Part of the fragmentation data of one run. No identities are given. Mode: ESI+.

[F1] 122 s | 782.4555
- 86.0648 | 46
- 114.0635 | 167
- 142.0627 | 778
- 143.0659 | 63
- 156.0795 | 61
- 168.0278 | 52
- 168.0817 | 83
- 199.1256 | 258
- 229.1380 | 102
- 246.0985 | 46
- 263.1255 | 56
- 276.1670 | 54
- 292.1621 | 125
- 376.2137 | 50
- 407.2288 | 59
- 469.2487 | 117
- 504.3235 | 54
- 520.3192 | 46
- 554.3055 | 188
- 555.3082 | 56
- 584.3152 | 83
- 667.3908 | 62
- 669.3820 | 75
- 697.4026 | 144
- 698.4025 | 58
- 738.4639 | 57
- 766.4587 | 46
- 782.4557 | 999

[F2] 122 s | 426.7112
- 70.0315 | 85
- 121.0389 | 78
- 137.1097 | 51
- 182.0981 | 999
- 183.1019 | 127
- 273.0757 | 74
- 287.1154 | 52
- 292.1052 | 164
- 301.1118 | 455
- 309.2130 | 54
- 329.1226 | 82
- 350.1431 | 539
- 351.1383 | 63
- 359.1502 | 43
- 361.0829 | 57
- 402.1101 | 169
- 409.3085 | 43
- 420.1217 | 518
- 421.1247 | 99
- 426.7131 | 42

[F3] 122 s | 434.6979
- 70.0310 | 43
- 100.0825 | 134
- 116.0433 | 95
- 121.0380 | 83
- 182.0983 | 999
- 183.1026 | 75
- 244.9900 | 42
- 246.0963 | 179
- 247.1048 | 61
- 286.0946 | 129
- 300.0922 | 132
- 309.0965 | 72
- 342.0502 | 57
- 377.0526 | 75
- 377.1641 | 287
- 377.6638 | 158
- 378.1083 | 43
- 378.1733 | 45
- 378.6685 | 53
- 381.1222 | 56
- 387.0409 | 56
- 418.0813 | 171

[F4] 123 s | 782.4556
- 86.0650 | 42
- 114.0643 | 202
- 142.0623 | 812
- 143.0663 | 66
- 156.0791 | 95
- 168.0272 | 84
- 168.0802 | 98
- 199.1261 | 247
- 208.0620 | 44
- 229.1389 | 97
- 263.1273 | 51
- 292.1621 | 136
- 376.2157 | 52
- 388.1627 | 66
- 407.2290 | 53
- 469.2493 | 124
- 470.2517 | 40
- 504.3247 | 54
- 554.3045 | 184
- 555.3066 | 64
- 584.3137 | 102
- 667.3893 | 74
- 669.3774 | 68
- 697.3995 | 138
- 698.4030 | 66
- 738.4652 | 60
- 766.4569 | 57
- 782.4547 | 999

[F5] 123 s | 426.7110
- 70.0306 | 81
- 100.0826 | 56
- 121.0375 | 74
- 137.1071 | 55
- 156.0259 | 44
- 182.0984 | 999
- 183.1019 | 125
- 246.0958 | 53
- 265.0718 | 42
- 273.0810 | 95
- 287.1118 | 82
- 292.1045 | 110
- 301.1122 | 313
- 302.1107 | 75
- 350.1422 | 404
- 359.1473 | 41
- 361.0806 | 48
- 367.2198 | 57
- 402.1102 | 196
- 403.1118 | 50
- 420.1209 | 443
- 421.1208 | 94
- 422.1238 | 41

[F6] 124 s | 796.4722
- 100.0830 | 50
- 116.0436 | 50
- 128.0813 | 245
- 156.0797 | 963
- 157.0817 | 108
- 168.0277 | 118
- 182.0978 | 122
- 213.1432 | 322
- 234.0796 | 42
- 243.1593 | 101
- 263.1241 | 63
- 292.1593 | 177
- 407.2322 | 62
- 469.2470 | 156
- 470.2511 | 43
- 518.3437 | 68
- 534.3370 | 64
- 554.3053 | 162
- 555.3048 | 65
- 584.3164 | 99
- 669.3671 | 47
- 681.4126 | 83
- 682.4091 | 53
- 711.4210 | 159
- 712.4221 | 72
- 713.4263 | 40
- 752.4827 | 47
- 796.4693 | 999

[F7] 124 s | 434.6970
- 95.0543 | 53
- 100.0822 | 85
- 116.0443 | 117
- 121.0388 | 124
- 123.0566 | 42
- 137.1090 | 87
- 147.0954 | 57
- 156.0270 | 41
- 182.0980 | 999
- 183.1001 | 66
- 218.0985 | 44
- 246.0983 | 99
- 266.0796 | 47
- 286.0929 | 165
- 287.0929 | 44
- 300.0896 | 128
- 309.0984 | 180
- 342.0518 | 123
- 358.1218 | 69
- 364.1826 | 46
- 377.0504 | 98
- 377.1613 | 267
- 377.6649 | 85
- 381.1239 | 45
- 400.1488 | 48
- 418.0845 | 132

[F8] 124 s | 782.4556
- 86.0654 | 57
- 114.0643 | 211
- 116.0434 | 50
- 142.0625 | 882
- 143.0655 | 63
- 156.0794 | 139
- 168.0270 | 78
- 168.0810 | 108
- 199.1262 | 267
- 208.0614 | 58
- 213.1426 | 58
- 229.1388 | 116
- 292.1619 | 156
- 388.1616 | 92
- 407.2311 | 52
- 469.2492 | 129
- 470.2510 | 48
- 515.2678 | 46
- 554.3039 | 183
- 555.3059 | 68
- 584.3136 | 94
- 667.3907 | 76
- 669.3737 | 72
- 697.4025 | 153
- 698.4031 | 72
- 738.4651 | 52
- 766.4603 | 80
- 782.4555 | 999

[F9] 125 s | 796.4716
- 100.0825 | 111
- 116.0442 | 53
- 128.0821 | 250
- 156.0800 | 882
- 157.0846 | 142
- 168.0263 | 73
- 182.0979 | 140
- 213.1428 | 302
- 214.1466 | 63
- 243.1564 | 105
- 246.1001 | 38
- 263.1234 | 49
- 264.1128 | 38
- 292.1616 | 92
- 390.2301 | 58
- 469.2481 | 107
- 470.2543 | 40
- 534.3399 | 46
- 554.3029 | 206
- 555.3092 | 83
- 584.3119 | 87
- 585.3137 | 45
- 669.3690 | 70
- 681.4044 | 63
- 711.4135 | 120
- 712.4216 | 75
- 752.4873 | 46
- 796.4710 | 999

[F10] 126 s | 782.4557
- 114.0640 | 209
- 116.0441 | 56
- 128.0809 | 55
- 142.0624 | 856
- 143.0660 | 69
- 156.0256 | 62
- 156.0798 | 189
- 168.0268 | 86
- 168.0810 | 99
- 199.1262 | 265
- 213.1427 | 76
- 229.1394 | 110
- 292.1621 | 152
- 376.2156 | 54
- 388.1627 | 144
- 397.2997 | 57
- 407.2308 | 55
- 469.2490 | 134
- 520.3204 | 55
- 554.3035 | 190
- 555.3063 | 69
- 584.3140 | 93
- 667.3903 | 56
- 669.3767 | 60
- 697.4022 | 159
- 698.4039 | 66
- 766.4600 | 104
- 782.4552 | 999

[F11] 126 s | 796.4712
- 100.0822 | 77
- 128.0822 | 278
- 156.0800 | 908
- 157.0834 | 96
- 168.0266 | 76
- 182.0972 | 136
- 213.1427 | 325
- 243.1555 | 69
- 263.1237 | 42
- 292.1609 | 78
- 390.2264 | 42
- 469.2527 | 83
- 470.2541 | 65
- 518.3381 | 48
- 534.3322 | 51
- 554.3036 | 138
- 555.3106 | 41
- 584.3135 | 97
- 669.3737 | 57
- 681.4116 | 52
- 711.4157 | 140
- 712.4218 | 82
- 752.4786 | 63
- 796.4724 | 999

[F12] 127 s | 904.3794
- 403.2523 | 107
- 712.2667 | 78
- 714.2631 | 829
- 715.2678 | 289
- 716.2668 | 122
- 836.4688 | 101
- 837.4816 | 72
- 866.4114 | 80
- 868.4020 | 999
- 869.4066 | 545
- 870.4031 | 156
- 902.5842 | 150
- 904.3797 | 104

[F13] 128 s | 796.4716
- 100.0834 | 64
- 128.0815 | 317
- 156.0798 | 999
- 157.0836 | 97
- 168.0253 | 108
- 182.0982 | 166
- 208.0615 | 63
- 213.1434 | 252
- 243.1554 | 107
- 264.1169 | 51
- 276.1687 | 50
- 292.1623 | 130
- 407.2302 | 53
- 469.2453 | 173
- 518.3392 | 49
- 534.3335 | 55
- 554.3020 | 193
- 555.3088 | 56
- 584.3162 | 115
- 585.3202 | 45
- 669.3695 | 70
- 681.4019 | 59
- 683.4249 | 41
- 711.4150 | 157
- 712.4196 | 65
- 752.4821 | 67
- 796.4711 | 930

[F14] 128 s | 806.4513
- 652.3169 | 76
- 653.3209 | 43
- 689.3721 | 69
- 690.3683 | 45
- 804.4385 | 999
- 806.4523 | 978

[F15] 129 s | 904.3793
- 100.0850 | 48
- 400.1439 | 54
- 403.2532 | 236
- 404.2586 | 40
- 513.3105 | 45
- 712.2693 | 80
- 713.2766 | 58
- 714.2620 | 957
- 715.2676 | 333
- 716.2678 | 112
- 776.5042 | 41
- 836.4642 | 122
- 837.4586 | 47
- 866.4067 | 91
- 867.4099 | 56
- 868.4028 | 999
- 869.4023 | 577
- 870.4025 | 192
- 902.5789 | 261
- 904.3790 | 123

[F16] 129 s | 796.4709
- 100.0829 | 103
- 114.0279 | 41
- 128.0813 | 276
- 156.0791 | 915
- 157.0826 | 75
- 168.0279 | 50
- 182.0978 | 156
- 208.0613 | 64
- 213.1426 | 275
- 222.1345 | 45
- 243.1555 | 100
- 263.1255 | 41
- 292.1622 | 157
- 390.2326 | 47
- 391.2322 | 38
- 407.2296 | 43
- 469.2515 | 155
- 518.3406 | 60
- 554.3072 | 184
- 555.3031 | 77
- 584.3160 | 88
- 669.3759 | 78
- 670.3657 | 47
- 681.4070 | 58
- 683.4276 | 56
- 711.4174 | 152
- 712.4174 | 53
- 796.4709 | 999

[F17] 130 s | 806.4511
- 537.2473 | 43
- 652.3188 | 70
- 689.3729 | 106
- 804.4370 | 999
- 806.4507 | 879

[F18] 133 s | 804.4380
- 155.1205 | 16
- 182.0995 | 17
- 222.1334 | 22
- 310.1722 | 18
- 334.1263 | 11
- 356.1332 | 10
- 418.1740 | 12
- 428.1510 | 11
- 434.2954 | 15
- 487.2626 | 36
- 488.2601 | 16
- 515.2794 | 12
- 522.2712 | 30
- 537.2473 | 42
- 538.2508 | 15
- 554.3143 | 11
- 572.3153 | 72
- 573.3165 | 29
- 594.3037 | 18
- 652.3157 | 74
- 653.3141 | 29
- 689.3727 | 118
- 690.3777 | 27
- 691.3836 | 13
- 699.4113 | 19
- 700.4232 | 10
- 802.4810 | 13
- 804.4368 | 999

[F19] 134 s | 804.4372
- 156.0239 | 14
- 156.0775 | 13
- 182.0975 | 17
- 208.1181 | 10
- 222.1347 | 12
- 223.1407 | 17
- 264.1138 | 12
- 292.1646 | 11
- 307.1939 | 10
- 356.1305 | 15
- 487.2579 | 26
- 522.2739 | 20
- 537.2477 | 60
- 572.3164 | 62
- 573.3130 | 30
- 574.3207 | 14
- 594.3003 | 17
- 633.3427 | 19
- 645.3815 | 16
- 652.3118 | 74
- 653.3157 | 34
- 654.3063 | 14
- 656.3022 | 12
- 667.3901 | 12
- 689.3766 | 101
- 690.3729 | 43
- 699.4127 | 20
- 804.4366 | 999

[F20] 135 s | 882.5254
- 222.1325 | 19
- 335.2205 | 24
- 586.3495 | 22
- 587.3314 | 16
- 640.3610 | 9
- 767.4536 | 49
- 768.4551 | 23
- 790.2210 | 67
- 791.2189 | 12
- 792.2200 | 10
- 850.2344 | 27
- 851.2407 | 10
- 852.2472 | 9
- 882.5224 | 999

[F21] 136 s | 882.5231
- 200.1066 | 7
- 222.1333 | 15
- 335.2175 | 13
- 410.0736 | 10
- 513.3071 | 7
- 579.0483 | 8
- 581.3073 | 9
- 586.3432 | 33
- 640.3578 | 8
- 658.3661 | 8
- 767.4533 | 39
- 768.4581 | 29
- 790.2220 | 80
- 791.2179 | 19
- 792.2134 | 12
- 826.2024 | 25
- 827.2039 | 8
- 850.2432 | 45
- 851.2607 | 13
- 852.2448 | 9
- 864.2335 | 13
- 866.2404 | 14
- 882.5245 | 999

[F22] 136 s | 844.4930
- 128.0811 | 202
- 156.0800 | 999
- 182.0981 | 236
- 213.1433 | 506
- 222.1370 | 84
- 240.1455 | 96
- 243.1535 | 200
- 308.1617 | 64
- 335.2208 | 68
- 397.3004 | 161
- 446.2076 | 246
- 447.2078 | 84
- 485.2442 | 124
- 570.3028 | 230
- 571.3004 | 69
- 573.3064 | 109
- 582.3400 | 67
- 697.4078 | 146
- 727.4185 | 81
- 812.4679 | 794
- 813.4735 | 497
- 814.4725 | 110
- 824.4986 | 164
- 825.5016 | 79
- 826.5099 | 65
- 841.4984 | 72
- 842.5148 | 265
- 844.4934 | 589

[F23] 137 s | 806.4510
- 537.2516 | 52
- 652.3192 | 56
- 656.3091 | 71
- 689.3694 | 88
- 804.4370 | 999
- 806.4522 | 769

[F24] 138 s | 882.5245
- 182.0070 | 15
- 200.1119 | 14
- 410.0772 | 15
- 577.0622 | 9
- 579.0629 | 8
- 581.0743 | 9
- 586.3503 | 32
- 587.3524 | 10
- 696.3637 | 10
- 746.2247 | 11
- 767.4573 | 63
- 768.2416 | 13
- 768.4617 | 25
- 790.2238 | 168
- 791.2247 | 48
- 792.2211 | 38
- 804.2083 | 10
- 806.2025 | 11
- 807.2233 | 8
- 826.1989 | 38
- 827.1990 | 13
- 828.1827 | 13
- 850.2451 | 127
- 851.2538 | 37
- 852.2449 | 24
- 864.2428 | 20
- 866.2493 | 11
- 882.5247 | 999

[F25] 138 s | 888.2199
- 410.0750 | 65
- 790.2222 | 687
- 791.2264 | 268
- 792.2212 | 342
- 793.2218 | 136
- 826.2025 | 192
- 827.2073 | 56
- 828.1948 | 112
- 829.1926 | 42
- 850.2442 | 504
- 851.2485 | 225
- 852.2451 | 212
- 853.2438 | 89
- 884.5287 | 169
- 885.5303 | 71
- 886.2209 | 999
- 886.5402 | 49
- 888.2213 | 716

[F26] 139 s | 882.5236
- 140.0830 | 13
- 182.0055 | 12
- 200.0218 | 19
- 200.1135 | 9
- 353.0185 | 9
- 410.0736 | 19
- 579.0551 | 12
- 580.1757 | 14
- 581.0768 | 14
- 586.3463 | 26
- 732.1773 | 10
- 767.4559 | 56
- 768.4623 | 23
- 790.2259 | 177
- 791.2270 | 52
- 792.2199 | 39
- 804.2223 | 10
- 826.1990 | 34
- 827.2060 | 14
- 828.1932 | 17
- 850.2488 | 150
- 851.2495 | 59
- 852.2433 | 30
- 864.2371 | 23
- 865.2360 | 10
- 866.2316 | 19
- 867.2335 | 10
- 882.5236 | 999

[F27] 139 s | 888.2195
- 410.0746 | 44
- 790.2238 | 830
- 791.2260 | 382
- 792.2219 | 412
- 793.2268 | 141
- 794.2273 | 63
- 826.1984 | 147
- 827.2090 | 107
- 828.1989 | 164
- 850.2440 | 645
- 851.2486 | 259
- 852.2446 | 304
- 853.2444 | 137
- 884.5271 | 219
- 885.5341 | 105
- 886.2227 | 999
- 888.2185 | 835

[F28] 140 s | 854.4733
- 156.0800 | 62
- 182.0976 | 20
- 213.1413 | 19
- 243.1561 | 25
- 441.2653 | 14
- 501.7591 | 16
- 516.2626 | 14
- 558.3000 | 18
- 581.2736 | 22
- 697.3456 | 24
- 735.3622 | 14
- 739.4033 | 56
- 740.4015 | 16
- 796.4971 | 14
- 822.4391 | 24
- 823.4738 | 16
- 828.5189 | 51
- 850.4724 | 112
- 851.3161 | 15
- 851.4721 | 239
- 852.4749 | 185
- 854.4742 | 999

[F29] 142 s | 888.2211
- 403.1321 | 42
- 410.0725 | 56
- 790.2241 | 642
- 791.2285 | 303
- 792.2258 | 276
- 793.2261 | 118
- 826.1995 | 140
- 828.1974 | 83
- 829.2076 | 52
- 850.2477 | 548
- 851.2500 | 262
- 852.2443 | 232
- 853.2444 | 117
- 854.2484 | 46
- 884.5344 | 365
- 885.5324 | 138
- 886.2215 | 999
- 886.5417 | 74
- 888.2211 | 644

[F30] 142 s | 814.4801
- 100.0833 | 84
- 128.0815 | 243
- 156.0256 | 71
- 156.0796 | 999
- 157.0828 | 84
- 182.0980 | 171
- 213.1430 | 302
- 243.1564 | 139
- 263.1263 | 45
- 264.1122 | 50
- 308.1577 | 48
- 333.1180 | 99
- 397.3009 | 95
- 418.1735 | 264
- 419.1772 | 71
- 469.2510 | 48
- 485.2446 | 73
- 508.3180 | 46
- 545.2778 | 97
- 570.2985 | 121
- 697.4023 | 52
- 711.4127 | 55
- 727.4095 | 64
- 796.4719 | 215
- 797.4744 | 98
- 811.4480 | 61
- 812.4666 | 743
- 814.4772 | 325

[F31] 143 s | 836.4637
- 156.0805 | 25
- 321.2085 | 57
- 567.2603 | 48
- 682.3286 | 86
- 683.3287 | 27
- 719.3859 | 43
- 834.4492 | 571
- 836.4639 | 999

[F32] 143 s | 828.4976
- 100.0832 | 80
- 116.0430 | 64
- 128.0820 | 273
- 156.0797 | 989
- 157.0823 | 68
- 170.0428 | 260
- 182.0980 | 205
- 213.1434 | 472
- 243.1548 | 163
- 264.1101 | 87
- 270.1925 | 109
- 347.1341 | 238
- 348.1382 | 52
- 397.2994 | 388
- 398.3009 | 124
- 432.1907 | 999
- 433.1942 | 355
- 434.1901 | 78
- 482.3569 | 129
- 559.2957 | 494
- 560.2960 | 188
- 561.3065 | 60
- 586.3323 | 59
- 796.4797 | 78
- 798.4809 | 50
- 810.4893 | 178
- 811.4869 | 79
- 828.4961 | 506

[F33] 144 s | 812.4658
- 100.0830 | 95
- 128.0817 | 231
- 156.0258 | 40
- 156.0797 | 882
- 157.0826 | 70
- 182.0978 | 173
- 213.1427 | 291
- 243.1549 | 144
- 263.1270 | 52
- 308.1568 | 82
- 333.1186 | 45
- 390.2312 | 44
- 397.3004 | 55
- 418.1746 | 130
- 485.2448 | 79
- 508.3161 | 61
- 545.2787 | 44
- 570.2980 | 167
- 571.3018 | 61
- 600.3099 | 47
- 685.3631 | 52
- 697.4022 | 70
- 727.4106 | 64
- 768.4758 | 40
- 796.4685 | 104
- 797.4714 | 49
- 810.4514 | 63
- 812.4655 | 999

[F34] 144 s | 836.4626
- 567.2587 | 48
- 682.3273 | 65
- 719.3796 | 83
- 834.4476 | 999
- 836.4608 | 896

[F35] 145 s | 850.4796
- 128.0851 | 9
- 156.0787 | 16
- 213.1405 | 11
- 242.1585 | 20
- 243.1593 | 9
- 290.1445 | 7
- 355.2505 | 21
- 356.2545 | 8
- 400.1557 | 12
- 539.2263 | 8
- 554.3003 | 11
- 581.2761 | 30
- 582.2830 | 11
- 667.1403 | 15
- 696.3403 | 47
- 697.3436 | 27
- 698.3364 | 13
- 703.3913 | 11
- 727.1600 | 20
- 728.1669 | 9
- 735.4220 | 11
- 739.4201 | 12
- 740.4045 | 8
- 818.4523 | 22
- 819.4533 | 10
- 822.4418 | 7
- 848.4550 | 11
- 850.4786 | 999

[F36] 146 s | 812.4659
- 100.0827 | 79
- 116.0435 | 40
- 128.0815 | 264
- 156.0795 | 832
- 157.0824 | 70
- 182.0976 | 174
- 184.0232 | 40
- 213.1426 | 254
- 243.1557 | 133
- 263.1257 | 48
- 308.1588 | 81
- 397.2993 | 42
- 418.1736 | 122
- 485.2433 | 92
- 508.3164 | 68
- 545.2772 | 42
- 570.3000 | 164
- 571.3011 | 66
- 600.3112 | 60
- 685.3630 | 58
- 697.4024 | 76
- 727.4092 | 88
- 768.4789 | 48
- 794.4545 | 44
- 796.4725 | 93
- 797.4726 | 48
- 810.4489 | 45
- 812.4653 | 999

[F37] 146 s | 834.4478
- 100.0828 | 11
- 128.0811 | 34
- 132.0215 | 10
- 156.0792 | 79
- 157.0846 | 16
- 182.0975 | 30
- 206.1012 | 12
- 208.1152 | 11
- 213.1416 | 31
- 243.1550 | 38
- 321.2089 | 22
- 328.1852 | 11
- 458.1671 | 10
- 567.2597 | 31
- 590.3257 | 24
- 591.3282 | 13
- 592.2836 | 11
- 682.3242 | 49
- 683.3270 | 24
- 705.3881 | 14
- 717.4357 | 14
- 719.3846 | 67
- 720.3868 | 24
- 721.3917 | 11
- 747.4412 | 12
- 798.4764 | 10
- 832.4921 | 74
- 834.4482 | 999

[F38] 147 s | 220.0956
- 65.0042 | 42
- 92.0194 | 278
- 93.0262 | 125
- 115.0268 | 395
- 128.0359 | 721
- 129.0411 | 58
- 136.8264 | 100
- 142.0419 | 217
- 143.0489 | 999
- 144.0535 | 83
- 178.0568 | 68
- 203.0654 | 66
- 204.0603 | 97
- 205.0713 | 105
- 217.0720 | 41
- 218.0797 | 80
- 220.0962 | 622

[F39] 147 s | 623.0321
- 125.9659 | 35
- 269.9245 | 43
- 287.9361 | 40
- 289.9323 | 61
- 290.9160 | 44
- 291.9275 | 37
- 311.9377 | 35
- 331.9445 | 95
- 351.9519 | 76
- 373.9571 | 42
- 393.9643 | 212
- 395.9597 | 40
- 413.9709 | 128
- 415.9670 | 114
- 455.9827 | 189
- 457.9797 | 48
- 475.9901 | 195
- 477.9861 | 338
- 478.9824 | 36
- 540.0042 | 864
- 541.0064 | 87
- 558.0152 | 281
- 559.0181 | 39
- 623.0319 | 999

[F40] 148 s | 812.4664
- 100.0832 | 64
- 128.0813 | 225
- 156.0248 | 40
- 156.0796 | 834
- 157.0829 | 88
- 182.0981 | 162
- 184.0228 | 40
- 213.1427 | 286
- 243.1558 | 118
- 263.1259 | 48
- 264.1085 | 49
- 308.1581 | 59
- 390.2337 | 45
- 397.2991 | 62
- 418.1753 | 116
- 485.2461 | 75
- 508.3183 | 56
- 545.2766 | 43
- 570.2971 | 151
- 571.2985 | 54
- 685.3647 | 63
- 697.4037 | 69
- 727.4105 | 81
- 768.4753 | 45
- 796.4672 | 134
- 797.4696 | 41
- 810.4449 | 45
- 812.4662 | 999

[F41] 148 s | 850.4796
- 182.1014 | 5
- 214.1655 | 5
- 242.1586 | 35
- 243.1635 | 11
- 355.2521 | 20
- 356.2600 | 6
- 468.3367 | 8
- 554.3014 | 21
- 555.3163 | 7
- 581.2775 | 12
- 581.4257 | 10
- 582.2850 | 7
- 696.3455 | 19
- 697.3452 | 9
- 703.3854 | 21
- 704.3878 | 11
- 735.4148 | 31
- 736.4175 | 22
- 737.4213 | 6
- 739.4086 | 15
- 818.4492 | 58
- 819.4553 | 25
- 820.4709 | 6
- 848.3217 | 8
- 848.4763 | 6
- 850.4788 | 999

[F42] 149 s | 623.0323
- 269.9235 | 40
- 289.9312 | 58
- 290.9161 | 39
- 331.9449 | 104
- 351.9521 | 81
- 353.9482 | 40
- 373.9559 | 33
- 393.9644 | 177
- 413.9709 | 125
- 415.9668 | 113
- 455.9829 | 179
- 457.9787 | 56
- 475.9903 | 202
- 477.9854 | 319
- 540.0041 | 827
- 541.0070 | 98
- 558.0151 | 286
- 623.0316 | 999

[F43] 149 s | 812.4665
- 100.0829 | 89
- 128.0815 | 246
- 156.0797 | 814
- 157.0830 | 93
- 182.0980 | 172
- 213.1431 | 289
- 243.1548 | 121
- 263.1243 | 51
- 264.1117 | 42
- 308.1571 | 89
- 390.2299 | 46
- 397.2991 | 49
- 418.1740 | 128
- 485.2441 | 104
- 508.3195 | 52
- 545.2773 | 49
- 570.2993 | 164
- 571.2993 | 63
- 600.3094 | 45
- 685.3654 | 60
- 697.4030 | 78
- 698.4030 | 43
- 727.4127 | 87
- 728.4150 | 44
- 768.4789 | 44
- 794.4586 | 50
- 796.4687 | 77
- 812.4648 | 999

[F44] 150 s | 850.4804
- 182.0999 | 5
- 242.1594 | 9
- 355.2496 | 9
- 522.2762 | 6
- 554.3049 | 22
- 555.3051 | 6
- 696.3380 | 12
- 703.3893 | 29
- 704.3906 | 14
- 735.4152 | 38
- 736.4225 | 14
- 737.4116 | 5
- 739.4176 | 10
- 818.4515 | 63
- 819.4576 | 35
- 820.4577 | 7
- 848.3198 | 19
- 848.4712 | 5
- 850.4797 | 999

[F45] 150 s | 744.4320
- 161.1094 | 55
- 197.1112 | 112
- 213.1458 | 46
- 308.1727 | 67
- 310.1999 | 159
- 311.2045 | 42
- 322.1927 | 77
- 423.2894 | 113
- 424.2910 | 41
- 479.3109 | 293
- 480.3129 | 81
- 495.3385 | 42
- 532.3397 | 70
- 539.3342 | 226
- 540.3393 | 63
- 564.3645 | 678
- 565.3693 | 281
- 599.3537 | 73
- 624.3879 | 987
- 625.3918 | 412
- 626.3904 | 90
- 684.4099 | 883
- 685.4132 | 475
- 686.4166 | 58
- 744.4301 | 999

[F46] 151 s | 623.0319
- 269.9252 | 43
- 287.9352 | 35
- 289.9313 | 69
- 291.9269 | 37
- 331.9443 | 105
- 351.9517 | 88
- 353.9468 | 42
- 373.9571 | 39
- 393.9643 | 196
- 395.9603 | 38
- 413.9706 | 131
- 415.9663 | 116
- 455.9828 | 170
- 457.9780 | 54
- 475.9902 | 198
- 477.9858 | 339
- 478.9831 | 40
- 540.0047 | 863
- 541.0073 | 91
- 558.0160 | 275
- 623.0320 | 999

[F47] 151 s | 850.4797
- 156.0794 | 11
- 242.1615 | 9
- 355.2506 | 6
- 522.2739 | 5
- 554.3043 | 24
- 555.3055 | 6
- 581.2740 | 6
- 626.3279 | 6
- 696.3406 | 8
- 703.3889 | 21
- 704.3964 | 14
- 735.4147 | 46
- 736.4210 | 18
- 737.4201 | 7
- 739.4132 | 9
- 818.4526 | 61
- 819.4597 | 32
- 820.4597 | 13
- 848.3202 | 22
- 850.4791 | 999

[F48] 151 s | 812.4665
- 100.0830 | 84
- 116.0436 | 44
- 128.0815 | 229
- 156.0796 | 965
- 157.0822 | 89
- 182.0984 | 150
- 213.1426 | 306
- 214.1445 | 42
- 243.1553 | 119
- 308.1596 | 66
- 333.1188 | 51
- 390.2326 | 55
- 397.2991 | 68
- 418.1737 | 190
- 485.2421 | 77
- 508.3134 | 50
- 545.2784 | 69
- 570.3002 | 177
- 571.3018 | 47
- 600.3116 | 55
- 685.3608 | 54
- 697.4011 | 78
- 727.4118 | 111
- 768.4809 | 72
- 794.4554 | 65
- 796.4672 | 141
- 797.4734 | 51
- 812.4666 | 999

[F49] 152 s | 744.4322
- 126.0298 | 76
- 171.0973 | 48
- 196.1175 | 45
- 197.1087 | 89
- 211.1304 | 117
- 308.1735 | 102
- 310.2027 | 147
- 322.1915 | 74
- 324.2179 | 152
- 423.2907 | 152
- 424.2956 | 55
- 437.3083 | 63
- 479.3083 | 220
- 480.3145 | 51
- 532.3359 | 79
- 539.3347 | 152
- 540.3333 | 58
- 564.3651 | 619
- 565.3688 | 298
- 599.3549 | 70
- 614.3890 | 44
- 624.3875 | 869
- 625.3897 | 370
- 626.3904 | 67
- 684.4084 | 778
- 685.4120 | 322
- 686.4136 | 73
- 744.4316 | 999

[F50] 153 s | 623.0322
- 289.9318 | 49
- 290.9156 | 35
- 331.9452 | 92
- 351.9522 | 66
- 353.9466 | 38
- 393.9636 | 178
- 413.9707 | 109
- 415.9674 | 107
- 455.9840 | 154
- 457.9810 | 47
- 475.9901 | 187
- 477.9861 | 321
- 478.9838 | 36
- 540.0042 | 825
- 541.0067 | 91
- 558.0149 | 276
- 623.0317 | 999

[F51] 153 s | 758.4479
- 173.1117 | 36
- 421.3042 | 48
- 493.3255 | 217
- 494.3289 | 80
- 524.3704 | 52
- 546.3542 | 96
- 553.3486 | 129
- 554.3518 | 57
- 578.3809 | 733
- 579.3845 | 284
- 580.3904 | 48
- 613.3738 | 43
- 638.4031 | 761
- 639.4060 | 282
- 640.4103 | 63
- 698.4254 | 878
- 699.4284 | 412
- 700.4318 | 93
- 758.4468 | 999

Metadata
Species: Moorena bouillonii
Instrument: impact HD
Sample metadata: material: cyanobacterial biomass; shrimp association: nonshrimp; latitude and longitude as deposited: 13.44 N, 144.64 E; extract: dichloromethane-methanol (2:1); setting: Guam
Data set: Moorena bouillonii extracts
